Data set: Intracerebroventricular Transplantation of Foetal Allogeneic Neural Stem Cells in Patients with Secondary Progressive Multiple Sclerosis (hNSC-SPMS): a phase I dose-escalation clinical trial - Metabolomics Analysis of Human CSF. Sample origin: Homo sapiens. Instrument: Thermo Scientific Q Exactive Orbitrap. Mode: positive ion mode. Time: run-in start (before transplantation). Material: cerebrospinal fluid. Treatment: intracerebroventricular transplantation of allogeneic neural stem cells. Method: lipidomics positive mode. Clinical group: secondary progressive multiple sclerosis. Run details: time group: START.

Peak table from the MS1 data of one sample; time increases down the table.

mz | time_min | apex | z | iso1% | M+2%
363.9547 | 1.29 | 5.2e4 | - | - | -
328.3209 | 1.29 | 3.2e4 | - | - | -
331.0041 | 1.29 | 3.2e4 | - | - | -
371.3154 | 1.29 | 3.2e4 | - | - | -
335.1251 | 1.32 | 5.8e4 | - | - | -
389.0156 | 1.32 | 5.3e4 | - | - | -
249.0014 | 1.32 | 4.6e4 | - | - | -
288.9919 | 1.32 | 4.5e4 | - | - | -
330.0087 | 1.32 | 4.3e4 | - | - | -
260.0803 | 1.32 | 3.9e4 | - | - | -
649.1229 | 1.32 | 3.7e4 | - | - | -
558.1712 | 1.32 | 3.7e4 | - | - | -
303.0771 | 1.32 | 3.6e4 | - | - | -
221.0869 | 1.32 | 3.0e4 | - | - | -
302.9736 | 1.32 | 2.8e4 | - | - | -
241.0858 | 1.34 | 2.4e5 | - | - | -
248.0048 | 1.34 | 4.3e4 | - | - | -
486.0947 | 1.36 | 1.1e5 | - | - | -
265.1678 | 1.36 | 3.7e4 | - | - | -
148.1331 | 1.36 | 3.1e4 | - | - | -
577.1029 | 1.36 | 2.7e4 | - | - | -
670.2430 | 1.36 | 2.5e4 | - | - | -
212.1283 | 1.36 | 2.3e4 | - | - | -
496.3394 | 1.38 | 1.9e5 | 1 | 24 | -
279.1590 | 1.38 | 6.8e4 | - | - | -
177.0433 | 1.38 | 6.7e4 | - | - | -
314.3413 | 1.38 | 3.7e4 | - | - | -
521.1365 | 1.38 | 3.6e4 | - | - | -
204.9933 | 1.38 | 3.2e4 | - | - | -
204.0900 | 1.38 | 3.1e4 | - | - | -
174.1124 | 1.38 | 2.3e4 | - | - | -
301.1405 | 1.40 | 5.6e4 | - | - | -
349.0002 | 1.40 | 4.4e4 | - | - | -
467.2616 | 1.40 | 4.3e4 | - | - | -
199.0753 | 1.40 | 3.6e4 | - | - | -
286.0784 | 1.40 | 2.7e4 | - | - | -
185.0857 | 1.42 | 5.9e4 | - | - | -
269.2472 | 1.42 | 4.4e4 | - | - | -
201.0627 | 1.42 | 4.2e4 | - | - | -
290.2687 | 1.42 | 3.6e4 | - | - | -
284.2948 | 1.42 | 2.8e4 | - | - | -
539.1281 | 1.44 | 1.1e5 | - | - | -
520.1391 | 1.44 | 5.2e4 | - | - | -
218.0700 | 1.44 | 4.9e4 | - | - | -
269.2110 | 1.44 | 4.5e4 | - | - | -
279.1478 | 1.44 | 4.0e4 | - | - | -
218.0322 | 1.44 | 3.8e4 | - | - | -
313.2736 | 1.44 | 3.7e4 | - | - | -
418.2218 | 1.44 | 3.1e4 | - | - | -
297.2422 | 1.44 | 2.8e4 | - | - | -
561.1102 | 1.46 | 2.6e5 | 1 | 45 | 35
521.1180 | 1.46 | 2.1e5 | 1 | 46 | 34
487.0930 | 1.46 | 1.8e5 | 1 | 43 | -
597.1804 | 1.46 | 1.6e5 | 1 | 49 | -
577.0838 | 1.46 | 1.5e5 | - | - | -
185.0821 | 1.46 | 1.5e5 | - | - | -
595.2020 | 1.46 | 1.0e5 | - | - | -
465.1095 | 1.46 | 8.2e4 | - | - | -
503.0655 | 1.46 | 7.9e4 | - | - | -
448.0990 | 1.46 | 7.2e4 | - | - | -
670.2179 | 1.46 | 6.2e4 | - | - | -
568.1910 | 1.46 | 5.9e4 | - | - | -
181.0144 | 1.46 | 4.0e4 | - | - | -
206.1750 | 1.46 | 3.8e4 | - | - | -
361.1018 | 1.46 | 3.6e4 | - | - | -
305.1092 | 1.46 | 2.8e4 | - | - | -
385.2430 | 1.48 | 1.7e5 | - | - | -
263.1337 | 1.48 | 7.4e4 | - | - | -
326.0933 | 1.48 | 7.2e4 | - | - | -
582.2065 | 1.48 | 4.5e4 | - | - | -
271.2263 | 1.48 | 4.0e4 | - | - | -
399.1773 | 1.48 | 3.7e4 | - | - | -
167.1542 | 1.48 | 3.7e4 | - | - | -
570.4571 | 1.48 | 3.0e4 | - | - | -
618.1004 | 1.51 | 2.1e5 | - | - | -
431.3475 | 1.51 | 1.0e5 | - | - | -
526.3160 | 1.51 | 8.5e4 | - | - | -
187.1440 | 1.51 | 4.7e4 | - | - | -
339.2889 | 1.53 | 1.4e5 | - | - | -
133.0120 | 1.53 | 1.0e5 | - | - | -
313.1434 | 1.53 | 5.1e4 | - | - | -
545.1201 | 1.55 | 2.8e5 | - | - | -
490.1468 | 1.55 | 2.5e5 | - | - | -
359.0625 | 1.55 | 2.4e5 | - | - | -
579.0705 | 1.55 | 1.9e5 | - | - | -
520.0488 | 1.55 | 1.6e5 | - | - | -
491.1437 | 1.55 | 1.6e5 | - | - | -
291.0379 | 1.55 | 1.3e5 | - | - | -
523.0681 | 1.55 | 1.3e5 | - | - | -
538.1981 | 1.55 | 1.3e5 | - | - | -
449.0962 | 1.55 | 1.0e5 | - | - | -
547.1182 | 1.55 | 1.0e5 | - | - | -
327.1468 | 1.55 | 9.9e4 | - | - | -
333.0850 | 1.55 | 9.6e4 | - | - | -
358.3026 | 1.55 | 8.3e4 | - | - | -
479.3195 | 1.55 | 7.9e4 | - | - | -
255.2316 | 1.55 | 7.4e4 | - | - | -
128.1070 | 1.55 | 7.0e4 | - | - | -
153.1022 | 1.55 | 6.0e4 | - | - | -
194.0299 | 1.57 | 2.9e5 | - | - | -
270.0678 | 1.57 | 2.9e5 | - | - | -
192.9794 | 1.57 | 2.8e5 | - | - | -
230.9807 | 1.57 | 2.8e5 | - | - | -
177.1253 | 1.57 | 2.8e5 | - | - | -
230.9981 | 1.57 | 2.8e5 | - | - | -
153.0033 | 1.57 | 2.7e5 | - | - | -
265.0187 | 1.57 | 2.7e5 | - | - | -
253.0160 | 1.57 | 2.6e5 | - | - | -
268.0884 | 1.57 | 2.6e5 | - | - | -
170.0341 | 1.57 | 2.6e5 | - | - | -
289.0758 | 1.57 | 2.6e5 | - | - | -
152.0235 | 1.57 | 2.5e5 | - | - | -
134.6394 | 1.57 | 2.3e5 | - | - | -
472.1018 | 1.57 | 2.2e5 | - | - | -
235.1178 | 1.57 | 2.1e5 | - | - | -
254.0139 | 1.57 | 2.0e5 | - | - | -
208.0398 | 1.57 | 2.0e5 | - | - | -
125.1002 | 1.57 | 2.0e5 | - | - | -
308.0254 | 1.57 | 2.0e5 | - | - | -
286.0089 | 1.57 | 1.9e5 | - | - | -
171.0314 | 1.57 | 1.9e5 | - | - | -
345.1017 | 1.57 | 1.9e5 | - | - | -
345.0671 | 1.57 | 1.8e5 | - | - | -
272.0477 | 1.57 | 1.7e5 | - | - | -
253.9964 | 1.57 | 1.7e5 | - | - | -
291.0557 | 1.57 | 1.6e5 | - | - | -
329.0355 | 1.57 | 1.3e5 | - | - | -
339.0384 | 1.57 | 1.3e5 | - | - | -
178.4752 | 1.57 | 1.3e5 | - | - | -
327.0562 | 1.57 | 1.3e5 | - | - | -
438.6130 | 1.57 | 1.2e5 | - | - | -
176.9848 | 1.57 | 1.1e5 | - | - | -
206.0437 | 1.57 | 1.1e5 | - | - | -
308.1161 | 1.57 | 1.0e5 | - | - | -
382.1349 | 1.57 | 1.0e5 | - | - | -
194.0704 | 1.57 | 9.7e4 | - | - | -
177.1015 | 1.57 | 9.1e4 | - | - | -
273.0448 | 1.57 | 9.1e4 | - | - | -
266.0267 | 1.57 | 9.0e4 | - | - | -
150.7311 | 1.57 | 8.0e4 | - | - | -
377.1957 | 1.57 | 6.4e4 | - | - | -
303.0548 | 1.59 | 2.6e5 | - | - | -
415.0874 | 1.59 | 2.2e5 | - | - | -
186.0793 | 1.59 | 2.2e5 | - | - | -
295.1754 | 1.59 | 1.6e5 | - | - | -
290.0579 | 1.59 | 1.6e5 | - | - | -
473.1000 | 1.59 | 1.5e5 | - | - | -
482.1359 | 1.59 | 1.4e5 | - | - | -
344.0875 | 1.59 | 1.2e5 | - | - | -
339.0925 | 1.59 | 1.1e5 | - | - | -
265.2521 | 1.59 | 1.1e5 | - | - | -
483.1357 | 1.59 | 8.3e4 | - | - | -
269.9772 | 1.59 | 8.2e4 | - | - | -
401.1660 | 1.59 | 8.1e4 | - | - | -
358.0489 | 1.59 | 6.0e4 | - | - | -
347.0463 | 1.59 | 5.7e4 | - | - | -
357.2997 | 1.61 | 3.1e5 | - | - | -
401.0751 | 1.61 | 1.8e5 | - | - | -
397.2925 | 1.61 | 1.4e5 | - | - | -
419.0851 | 1.61 | 1.2e5 | - | - | -
489.0572 | 1.61 | 1.1e5 | - | - | -
326.9653 | 1.61 | 9.2e4 | - | - | -
345.0844 | 1.61 | 7.8e4 | - | - | -
632.1902 | 1.61 | 7.4e4 | - | - | -
160.0166 | 1.61 | 4.9e4 | - | - | -
357.0499 | 1.63 | 2.6e5 | - | - | -
390.3208 | 1.63 | 1.9e5 | - | - | -
448.1847 | 1.63 | 1.8e5 | - | - | -
361.0071 | 1.63 | 1.7e5 | - | - | -
411.2502 | 1.63 | 1.7e5 | - | - | -
382.0439 | 1.63 | 1.6e5 | - | - | -
471.0603 | 1.63 | 1.5e5 | - | - | -
431.3476 | 1.63 | 1.4e5 | - | - | -
238.0781 | 1.63 | 1.4e5 | - | - | -
473.0814 | 1.63 | 1.4e5 | - | - | -
450.0785 | 1.63 | 1.2e5 | - | - | -
533.1388 | 1.63 | 1.1e5 | - | - | -
239.0758 | 1.63 | 1.1e5 | - | - | -
451.0758 | 1.63 | 7.9e4 | - | - | -
417.0331 | 1.63 | 6.7e4 | - | - | -
419.2619 | 1.63 | 6.6e4 | - | - | -
375.0593 | 1.63 | 5.5e4 | - | - | -
589.3270 | 1.65 | 2.2e5 | - | - | -
447.0997 | 1.65 | 1.7e5 | - | - | -
531.2737 | 1.65 | 1.5e5 | - | - | -
466.1038 | 1.65 | 1.0e5 | - | - | -
218.0699 | 1.65 | 6.1e4 | - | - | -
743.2384 | 1.65 | 5.6e4 | - | - | -
642.2090 | 1.65 | 5.4e4 | - | - | -
403.2324 | 1.67 | 6.7e4 | - | - | -
337.0749 | 1.69 | 1.2e5 | - | - | -
264.1717 | 1.69 | 6.2e4 | - | - | -
156.1018 | 1.69 | 4.5e4 | - | - | -
283.2629 | 1.69 | 4.3e4 | - | - | -
387.3100 | 1.71 | 2.8e5 | - | - | -
427.3029 | 1.71 | 1.0e5 | - | - | -
158.1174 | 1.71 | 6.9e4 | - | - | -
614.1448 | 1.71 | 6.0e4 | - | - | -
158.0123 | 1.71 | 4.7e4 | - | - | -
269.2109 | 1.71 | 4.5e4 | - | - | -
556.4416 | 1.71 | 4.2e4 | - | - | -
635.1286 | 1.73 | 2.7e5 | 1 | 56 | -
583.1541 | 1.73 | 1.6e5 | - | - | -
563.0894 | 1.73 | 1.6e5 | - | - | -
595.1364 | 1.73 | 1.5e5 | - | - | -
651.1022 | 1.73 | 1.4e5 | - | - | -
262.9814 | 1.73 | 1.1e5 | - | - | -
653.1009 | 1.73 | 7.3e4 | - | - | -
344.9845 | 1.73 | 6.2e4 | - | - | -
423.2139 | 1.73 | 6.2e4 | - | - | -
241.0357 | 1.73 | 4.7e4 | - | - | -
542.1029 | 1.75 | 9.4e4 | - | - | -
314.3414 | 1.75 | 9.0e4 | - | - | -
341.3050 | 1.75 | 8.1e4 | - | - | -
299.2577 | 1.75 | 4.9e4 | - | - | -
153.1022 | 1.75 | 4.3e4 | - | - | -
496.3396 | 1.77 | 2.4e5 | 1 | 31 | -
539.1280 | 1.77 | 1.4e5 | - | - | -
562.1110 | 1.77 | 7.6e4 | - | - | -
354.3362 | 1.77 | 5.2e4 | - | - | -
497.1704 | 1.77 | 4.6e4 | - | - | -
139.1228 | 1.77 | 3.9e4 | - | - | -
521.1179 | 1.79 | 2.7e5 | 1 | 49 | 25
336.3258 | 1.79 | 7.5e4 | - | - | -
413.2752 | 1.81 | 2.5e5 | - | - | -
218.0323 | 1.81 | 5.4e4 | - | - | -
255.2315 | 1.81 | 5.1e4 | - | - | -
371.3035 | 1.83 | 3.0e5 | - | - | -
522.3552 | 1.83 | 1.4e5 | - | - | -
265.0943 | 1.83 | 1.2e5 | - | - | -
158.9723 | 1.83 | 9.7e4 | - | - | -
185.0855 | 1.83 | 7.7e4 | - | - | -
270.9748 | 1.83 | 6.4e4 | - | - | -
422.1333 | 1.85 | 2.5e5 | - | - | -
269.9774 | 1.85 | 9.5e4 | - | - | -
614.4826 | 1.85 | 8.0e4 | - | - | -
171.1491 | 1.85 | 5.2e4 | - | - | -
385.2431 | 1.87 | 1.9e5 | - | - | -
375.0769 | 1.87 | 1.3e5 | - | - | -
133.0131 | 1.89 | 2.8e5 | - | - | -
252.0347 | 1.89 | 2.6e5 | - | - | -
268.0888 | 1.89 | 2.6e5 | - | - | -
303.0550 | 1.89 | 2.5e5 | - | - | -
152.0235 | 1.89 | 2.3e5 | - | - | -
177.1249 | 1.89 | 2.1e5 | - | - | -
208.0397 | 1.89 | 2.0e5 | - | - | -
270.0684 | 1.89 | 1.8e5 | - | - | -
308.0255 | 1.89 | 1.8e5 | - | - | -
345.1016 | 1.89 | 1.8e5 | - | - | -
230.9804 | 1.89 | 1.7e5 | - | - | -
153.0207 | 1.89 | 1.7e5 | - | - | -
303.2526 | 1.89 | 1.5e5 | - | - | -
147.0624 | 1.89 | 1.5e5 | - | - | -
271.0656 | 1.89 | 1.4e5 | - | - | -
253.0165 | 1.89 | 1.4e5 | - | - | -
462.8597 | 1.89 | 1.4e5 | - | - | -
193.0501 | 1.89 | 1.3e5 | - | - | -
254.0139 | 1.89 | 1.3e5 | - | - | -
248.9878 | 1.89 | 1.3e5 | - | - | -
343.0127 | 1.89 | 9.3e4 | - | - | -
146.1175 | 1.89 | 8.1e4 | - | - | -
526.4317 | 1.89 | 8.1e4 | - | - | -
401.1665 | 1.89 | 8.1e4 | - | - | -
194.0473 | 1.89 | 7.6e4 | - | - | -
291.0557 | 1.89 | 7.5e4 | - | - | -
171.0138 | 1.91 | 2.5e5 | - | - | -
289.0759 | 1.91 | 2.4e5 | - | - | -
230.9981 | 1.91 | 2.0e5 | - | - | -
134.6392 | 1.91 | 1.9e5 | - | - | -
650.4384 | 1.91 | 1.9e5 | - | - | -
345.0673 | 1.91 | 1.7e5 | - | - | -
192.9798 | 1.91 | 1.6e5 | - | - | -
170.0341 | 1.91 | 1.6e5 | - | - | -
235.1177 | 1.91 | 1.4e5 | - | - | -
482.4043 | 1.91 | 1.4e5 | - | - | -
153.0032 | 1.91 | 1.4e5 | - | - | -
463.4081 | 1.91 | 1.4e5 | - | - | -
194.0298 | 1.91 | 1.3e5 | - | - | -
295.1751 | 1.91 | 1.3e5 | - | - | -
438.6126 | 1.91 | 1.2e5 | - | - | -
253.9963 | 1.91 | 1.1e5 | - | - | -
286.0090 | 1.91 | 1.1e5 | - | - | -
171.0313 | 1.91 | 1.0e5 | - | - | -
370.9088 | 1.91 | 9.4e4 | - | - | -
419.1220 | 1.91 | 9.4e4 | - | - | -
178.4751 | 1.91 | 9.3e4 | - | - | -
221.0843 | 1.91 | 7.8e4 | - | - | -
325.0219 | 1.91 | 6.3e4 | - | - | -
198.2043 | 1.91 | 5.7e4 | - | - | -
522.2042 | 1.93 | 2.8e5 | - | - | -
238.0781 | 1.93 | 2.3e5 | - | - | -
535.1998 | 1.93 | 2.2e5 | - | - | -
438.3786 | 1.93 | 9.1e4 | - | - | -
543.1216 | 1.93 | 7.4e4 | - | - | -
228.1594 | 1.93 | 7.1e4 | - | - | -
187.1440 | 1.93 | 6.6e4 | - | - | -
218.1749 | 1.93 | 6.0e4 | - | - | -
241.2161 | 1.93 | 5.6e4 | - | - | -
709.1480 | 1.95 | 2.4e5 | - | - | -
745.2179 | 1.95 | 2.4e5 | 1 | 70 | -
252.1480 | 1.95 | 1.7e5 | - | - | -
357.2999 | 1.95 | 1.2e5 | - | - | -
711.1459 | 1.95 | 1.2e5 | - | - | -
545.0797 | 1.95 | 1.0e5 | - | - | -
159.0327 | 1.95 | 8.9e4 | - | - | -
491.1436 | 1.97 | 2.8e5 | - | - | -
561.0964 | 1.97 | 2.5e5 | - | - | -
382.0438 | 1.97 | 2.1e5 | - | - | -
523.0693 | 1.97 | 2.1e5 | - | - | -
357.0491 | 1.97 | 1.9e5 | - | - | -
507.1564 | 1.97 | 1.8e5 | - | - | -
361.0250 | 1.97 | 1.6e5 | - | - | -
433.0836 | 1.97 | 1.5e5 | - | - | -
374.0791 | 1.97 | 1.5e5 | - | - | -
475.1858 | 1.97 | 1.5e5 | - | - | -
725.1212 | 1.97 | 1.4e5 | - | - | -
579.0718 | 1.97 | 1.3e5 | - | - | -
263.1338 | 1.97 | 5.0e4 | - | - | -
589.3275 | 1.99 | 3.0e5 | - | - | -
420.1534 | 1.99 | 2.9e5 | - | - | -
401.0756 | 1.99 | 2.8e5 | 1 | 30 | -
605.1781 | 1.99 | 2.8e5 | - | - | -
326.9644 | 1.99 | 2.5e5 | - | - | -
491.1252 | 1.99 | 2.1e5 | - | - | -
360.0273 | 1.99 | 2.0e5 | - | - | -
471.0600 | 1.99 | 1.8e5 | - | - | -
344.9766 | 1.99 | 1.3e5 | - | - | -
433.0474 | 1.99 | 1.2e5 | - | - | -
616.1213 | 1.99 | 1.2e5 | - | - | -
651.1009 | 1.99 | 9.0e4 | - | - | -
420.3312 | 1.99 | 7.9e4 | - | - | -
636.1278 | 1.99 | 7.7e4 | - | - | -
473.2655 | 1.99 | 5.3e4 | - | - | -
595.1379 | 2.01 | 1.8e5 | - | - | -
531.2747 | 2.01 | 1.2e5 | - | - | -
448.1854 | 2.01 | 1.1e5 | - | - | -
419.2620 | 2.01 | 6.2e4 | - | - | -
218.0320 | 2.01 | 5.6e4 | - | - | -
496.4205 | 2.04 | 1.1e5 | - | - | -
329.0068 | 2.04 | 5.5e4 | - | - | -
326.0938 | 2.04 | 4.9e4 | - | - | -
243.0709 | 2.06 | 2.8e5 | - | - | -
392.1096 | 2.06 | 8.3e4 | - | - | -
285.2979 | 2.06 | 8.3e4 | - | - | -
181.0141 | 2.06 | 5.9e4 | - | - | -
563.0899 | 2.08 | 2.2e5 | 1 | 36 | -
310.3104 | 2.08 | 1.5e5 | - | - | -
341.3054 | 2.08 | 1.3e5 | - | - | -
524.3708 | 2.08 | 8.9e4 | - | - | -
265.1674 | 2.08 | 7.8e4 | - | - | -
452.3943 | 2.08 | 7.7e4 | - | - | -
354.2844 | 2.10 | 1.3e5 | - | - | -
427.3031 | 2.10 | 1.0e5 | - | - | -
143.0551 | 2.10 | 6.6e4 | - | - | -
659.2872 | 2.12 | 2.3e5 | - | - | -
370.8968 | 2.12 | 1.5e5 | - | - | -
195.1225 | 2.12 | 7.3e4 | - | - | -
299.2574 | 2.12 | 4.8e4 | - | - | -
265.0188 | 2.14 | 1.0e5 | - | - | -
819.2357 | 2.14 | 9.2e4 | - | - | -
208.0316 | 2.16 | 3.1e5 | - | - | -
551.1658 | 2.16 | 1.8e5 | - | - | -
268.9961 | 2.16 | 1.6e5 | - | - | -
554.5285 | 2.16 | 1.5e5 | - | - | -
653.0904 | 2.16 | 1.4e5 | - | - | -
626.2321 | 2.16 | 1.2e5 | - | - | -
248.9868 | 2.16 | 1.2e5 | - | - | -
419.1221 | 2.16 | 1.1e5 | - | - | -
301.0661 | 2.16 | 1.1e5 | - | - | -
266.9885 | 2.16 | 1.0e5 | - | - | -
611.2397 | 2.16 | 1.0e5 | - | - | -
574.1480 | 2.16 | 1.0e5 | - | - | -
148.0650 | 2.16 | 9.5e4 | - | - | -
269.9775 | 2.16 | 9.0e4 | - | - | -
327.0568 | 2.16 | 8.7e4 | - | - | -
325.0219 | 2.16 | 6.7e4 | - | - | -
221.0844 | 2.16 | 6.2e4 | - | - | -
281.0426 | 2.18 | 3.0e5 | - | - | -
612.2168 | 2.18 | 2.1e5 | - | - | -
594.0675 | 2.18 | 1.8e5 | 1 | 61 | -
249.0579 | 2.18 | 1.8e5 | - | - | -
563.1651 | 2.18 | 1.7e5 | - | - | -
610.2383 | 2.18 | 1.5e5 | - | - | -
339.0390 | 2.18 | 1.5e5 | - | - | -
593.0678 | 2.18 | 1.2e5 | - | - | -
336.3260 | 2.18 | 9.4e4 | - | - | -
655.1942 | 2.20 | 3.0e5 | - | - | -
613.1449 | 2.20 | 2.9e5 | - | - | -
563.0748 | 2.20 | 2.7e5 | 1 | 48 | -
656.1952 | 2.20 | 2.3e5 | - | - | -
657.1930 | 2.20 | 1.8e5 | - | - | -
658.2021 | 2.20 | 1.6e5 | - | - | -
507.0656 | 2.20 | 1.4e5 | - | - | -
372.3182 | 2.20 | 1.3e5 | - | - | -
491.0350 | 2.20 | 1.0e5 | - | - | -
586.1509 | 2.20 | 9.9e4 | - | - | -
777.2308 | 2.20 | 5.8e4 | - | - | -
209.1283 | 2.20 | 5.6e4 | - | - | -
572.1485 | 2.22 | 1.1e5 | - | - | -
644.1882 | 2.22 | 1.0e5 | - | - | -
